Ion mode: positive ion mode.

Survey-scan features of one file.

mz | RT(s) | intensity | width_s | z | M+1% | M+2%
306.057 | 24 | 1.1e4 | 2 | - | - | -
343.213 | 24 | 1.1e4 | 2 | - | - | -
346.041 | 24 | 9.9e3 | 2 | - | - | -
374.218 | 24 | 9.3e3 | 2 | - | - | -
547.292 | 24 | 9.1e3 | 1 | - | - | -
314.086 | 24 | 9.0e3 | 3 | - | - | -
316.104 | 24 | 8.0e3 | 2 | - | - | -
282.119 | 24 | 7.7e3 | 2 | - | - | -
517.268 | 24 | 7.1e3 | 1 | - | - | -
125.069 | 24 | 6.9e3 | 2 | - | - | -
375.221 | 24 | 6.9e3 | 2 | - | - | -
238.039 | 24 | 6.8e3 | 2 | - | - | -
431.045 | 24 | 6.3e3 | 3 | - | - | -
178.086 | 24 | 6.3e3 | 1 | - | - | -
390.083 | 24 | 1.2e4 | 2 | - | - | -
365.026 | 24 | 1.1e4 | 2 | - | - | -
192.160 | 24 | 1.1e4 | 1 | - | - | -
172.132 | 24 | 1.0e4 | 1 | - | - | -
334.119 | 24 | 8.6e3 | 2 | - | - | -
139.086 | 24 | 8.2e3 | 2 | - | - | -
173.091 | 24 | 7.7e3 | 2 | - | - | -
374.104 | 24 | 6.6e3 | 3 | - | - | -
161.979 | 25 | 9.7e3 | 9 | 1 | 17 | -
316.995 | 25 | 8.2e3 | 8 | - | - | -
193.930 | 26 | 8.7e3 | 9 | - | - | -
279.096 | 26 | 5.9e3 | 4 | - | - | -
136.931 | 26 | 2.7e4 | 9 | - | - | -
147.113 | 26 | 5.8e3 | 7 | - | - | -
204.996 | 27 | 1.0e4 | 8 | - | - | -
169.036 | 28 | 6.1e3 | 4 | - | - | -
270.955 | 28 | 1.9e4 | 5 | - | - | -
297.992 | 28 | 7.0e3 | 5 | - | - | -
353.042 | 28 | 5.8e3 | 6 | - | - | -
218.983 | 29 | 1.4e4 | 7 | - | - | -
306.998 | 29 | 1.2e4 | 3 | - | - | -
172.976 | 29 | 1.2e4 | 6 | - | - | -
232.013 | 29 | 9.1e3 | 4 | - | - | -
195.968 | 30 | 1.8e4 | 9 | - | - | -
176.038 | 31 | 7.5e3 | 2 | - | - | -
128.950 | 31 | 1.4e4 | 8 | - | - | -
128.019 | 31 | 1.1e4 | 5 | - | - | -
214.918 | 31 | 6.3e3 | 3 | - | - | -
141.001 | 31 | 2.4e4 | 1 | - | - | -
77.038 | 31 | 1.7e4 | 1 | - | - | -
131.086 | 31 | 1.6e4 | 1 | - | - | -
273.956 | 31 | 1.2e4 | 1 | - | - | -
151.034 | 31 | 1.0e4 | 1 | - | - | -
280.095 | 31 | 8.2e3 | 2 | - | - | -
160.133 | 32 | 2.6e4 | 2 | - | - | -
277.103 | 32 | 9.6e3 | 1 | - | - | -
202.039 | 32 | 1.2e4 | 2 | - | - | -
228.081 | 32 | 6.3e3 | 2 | - | - | -
186.112 | 33 | 2.9e4 | 1 | 1 | 12 | -
196.986 | 33 | 2.3e4 | 2 | - | - | -
371.111 | 33 | 1.8e4 | 2 | - | - | -
328.069 | 33 | 1.4e4 | 2 | - | - | -
192.009 | 33 | 1.2e4 | 1 | - | - | -
189.123 | 33 | 1.0e4 | 1 | - | - | -
210.020 | 33 | 9.8e3 | 2 | - | - | -
331.043 | 33 | 9.1e3 | 1 | - | - | -
419.072 | 33 | 8.3e3 | 2 | - | - | -
368.988 | 33 | 8.0e3 | 3 | - | - | -
267.059 | 33 | 8.0e3 | 1 | - | - | -
277.032 | 33 | 7.0e3 | 3 | - | - | -
172.134 | 33 | 6.8e3 | 1 | - | - | -
150.982 | 33 | 6.6e3 | 1 | - | - | -
415.046 | 33 | 6.2e3 | 2 | 1 | 18 | 15
390.985 | 33 | 6.0e3 | 1 | - | - | -
112.050 | 33 | 3.3e4 | 2 | - | - | -
203.146 | 33 | 2.6e4 | 3 | - | - | -
329.063 | 33 | 9.5e3 | 2 | - | - | -
192.159 | 33 | 8.2e3 | 2 | - | - | -
346.039 | 33 | 7.0e3 | 2 | - | - | -
361.185 | 33 | 6.4e3 | 2 | - | - | -
362.008 | 33 | 5.8e3 | 3 | - | - | -
201.007 | 33 | 4.3e4 | 2 | - | - | -
237.027 | 33 | 3.7e4 | 3 | - | - | -
324.056 | 33 | 1.5e4 | 3 | - | - | -
262.131 | 33 | 1.1e4 | 1 | - | - | -
173.013 | 33 | 9.4e3 | 2 | - | - | -
155.031 | 33 | 7.3e3 | 1 | - | - | -
316.990 | 33 | 7.2e3 | 3 | - | - | -
110.013 | 34 | 3.8e4 | 2 | - | - | -
152.003 | 34 | 3.2e4 | 3 | - | - | -
113.964 | 34 | 3.1e4 | 33 | 1 | 6 | 5
226.961 | 34 | 3.1e4 | 3 | - | - | -
110.976 | 34 | 3.0e4 | 3 | - | - | -
170.013 | 34 | 2.7e4 | 3 | 1 | 5 | -
128.986 | 34 | 2.3e4 | 2 | - | - | -
309.049 | 34 | 2.2e4 | 2 | 1 | 9 | -
136.024 | 34 | 2.0e4 | 3 | - | - | -
236.073 | 34 | 1.6e4 | 3 | - | - | -
154.035 | 34 | 7.7e3 | 3 | - | - | -
252.988 | 34 | 6.8e3 | 2 | - | - | -
188.023 | 34 | 2.3e4 | 3 | - | - | -
297.015 | 34 | 1.0e4 | 2 | - | - | -
346.996 | 34 | 1.6e4 | 3 | - | - | -
302.969 | 34 | 6.8e3 | 3 | - | - | -
150.059 | 35 | 8.5e4 | 2 | 1 | 5 | -
96.044 | 35 | 8.6e3 | 2 | - | - | -
265.023 | 35 | 3.6e4 | 4 | 1 | 10 | -
324.043 | 35 | 2.3e4 | 2 | - | - | -
160.030 | 35 | 9.3e3 | 3 | - | - | -
313.051 | 35 | 7.3e3 | 4 | - | - | -
137.899 | 36 | 4.8e4 | 2 | - | - | -
110.035 | 36 | 4.7e4 | 3 | - | - | -
357.036 | 36 | 4.0e4 | 2 | 1 | 20 | -
311.030 | 36 | 3.3e4 | 2 | 1 | 11 | -
409.001 | 36 | 3.2e4 | 2 | 1 | 11 | -
374.026 | 36 | 3.0e4 | 2 | 1 | 16 | -
193.003 | 36 | 2.9e4 | 3 | - | - | -
205.022 | 36 | 2.8e4 | 3 | 1 | 21 | 15
156.020 | 36 | 1.5e4 | 3 | 2 | 17 | -
120.020 | 36 | 1.2e4 | 3 | - | - | -
300.009 | 36 | 1.2e4 | 3 | - | - | -
138.671 | 36 | 1.1e4 | 2 | - | - | -
236.970 | 36 | 1.1e4 | 2 | - | - | -
401.061 | 36 | 9.6e3 | 2 | - | - | -
291.999 | 36 | 8.1e3 | 1 | 2 | 21 | -
224.039 | 36 | 7.8e3 | 2 | - | - | -
341.059 | 36 | 7.3e3 | 2 | 1 | 37 | -
288.028 | 36 | 7.3e3 | 2 | - | - | -
327.001 | 36 | 6.1e3 | 2 | - | - | -
272.967 | 36 | 2.9e4 | 3 | - | - | -
295.063 | 36 | 1.4e4 | 3 | - | - | -
247.138 | 36 | 1.4e4 | 2 | - | - | -
108.514 | 36 | 7.7e3 | 3 | - | - | -
94.040 | 36 | 7.0e3 | 3 | - | - | -
239.006 | 36 | 6.0e3 | 4 | - | - | -
237.989 | 37 | 2.0e4 | 3 | - | - | -
117.519 | 37 | 1.1e4 | 3 | - | - | -
247.141 | 37 | 1.2e4 | 3 | - | - | -
110.008 | 39 | 2.0e4 | 2 | - | - | -
128.951 | 39 | 1.7e4 | 79 | - | - | -
204.124 | 40 | 7.6e3 | 5 | - | - | -
150.077 | 40 | 1.1e4 | 3 | - | - | -
282.119 | 40 | 3.4e4 | 3 | 1 | 12 | -
273.038 | 41 | 9.6e3 | 2 | - | - | -
125.517 | 41 | 6.9e3 | 4 | - | - | -
136.015 | 41 | 6.4e4 | 3 | - | - | -
320.030 | 41 | 1.8e4 | 2 | - | - | -
343.022 | 41 | 1.5e4 | 3 | - | - | -
172.015 | 41 | 1.1e4 | 3 | - | - | -
288.962 | 41 | 1.1e4 | 4 | - | - | -
250.025 | 41 | 9.9e3 | 4 | - | - | -
167.997 | 41 | 7.6e3 | 3 | - | - | -
297.038 | 41 | 6.0e3 | 3 | - | - | -
348.069 | 41 | 7.2e4 | 3 | 1 | 10 | -
236.995 | 41 | 5.8e4 | 4 | - | - | -
130.050 | 41 | 4.2e4 | 4 | - | - | -
110.035 | 41 | 3.6e4 | 3 | - | - | -
273.041 | 41 | 9.8e3 | 3 | - | - | -
255.006 | 41 | 8.6e3 | 5 | 2 | 17 | -
366.035 | 41 | 8.5e3 | 3 | - | - | -
278.020 | 41 | 7.9e3 | 3 | - | - | -
269.529 | 41 | 7.5e3 | 3 | - | - | -
227.035 | 41 | 6.9e3 | 3 | - | - | -
510.013 | 41 | 6.8e3 | 3 | - | - | -
181.021 | 41 | 6.7e3 | 3 | 2 | 20 | -
198.024 | 41 | 5.9e3 | 3 | - | - | -
232.013 | 42 | 1.4e4 | 5 | - | - | -
84.044 | 42 | 6.5e3 | 3 | - | - | -
209.023 | 42 | 5.9e3 | 3 | - | - | -
229.976 | 42 | 5.7e3 | 2 | - | - | -
241.156 | 42 | 1.3e4 | 4 | 1 | 16 | -
279.096 | 42 | 5.8e3 | 3 | - | - | -
248.149 | 43 | 5.3e4 | 6 | 1 | 10 | 2
156.041 | 45 | 7.2e3 | 21 | 2 | 14 | -
202.180 | 46 | 7.0e4 | 4 | 1 | 10 | -
236.070 | 46 | 1.7e4 | 16 | - | - | -
236.073 | 47 | 1.5e4 | 5 | - | - | -
279.092 | 47 | 6.2e3 | 3 | - | - | -
206.048 | 47 | 6.8e3 | 6 | - | - | -
346.018 | 48 | 1.4e4 | 6 | - | - | -
171.535 | 49 | 3.2e4 | 6 | 2 | 12 | -
180.540 | 49 | 6.1e3 | 6 | - | - | -
113.036 | 49 | 5.5e4 | 6 | - | - | -
380.996 | 49 | 1.1e4 | 6 | 1 | 13 | -
210.018 | 49 | 1.1e4 | 4 | - | - | -
181.026 | 49 | 5.7e3 | 4 | - | - | -
264.051 | 50 | 2.5e4 | 5 | 2 | 20 | -
364.065 | 50 | 6.5e3 | 8 | - | - | -
261.057 | 50 | 4.7e4 | 8 | - | - | -
152.056 | 50 | 3.2e4 | 9 | - | - | -
162.530 | 50 | 2.5e4 | 6 | 2 | 14 | -
313.051 | 50 | 2.3e4 | 6 | 1 | 23 | 17
203.007 | 50 | 1.4e4 | 4 | - | - | -
283.024 | 50 | 1.5e4 | 6 | - | - | -
347.039 | 50 | 1.1e4 | 7 | - | - | -
196.986 | 50 | 1.0e4 | 6 | - | - | -
268.060 | 51 | 2.1e4 | 3 | 1 | 16 | -
405.057 | 51 | 1.5e4 | 4 | 2 | 27 | -
192.008 | 51 | 1.4e4 | 6 | - | - | -
386.084 | 51 | 6.1e3 | 4 | 2 | 36 | -
213.122 | 51 | 5.7e3 | 5 | - | - | -
573.098 | 51 | 1.1e4 | 4 | 1 | 27 | -
527.093 | 51 | 7.3e3 | 3 | 1 | 20 | -
412.981 | 51 | 6.3e3 | 7 | - | - | -
464.096 | 51 | 2.2e4 | 3 | 1 | 19 | -
91.054 | 52 | 5.3e4 | 4 | 1 | 7 | -
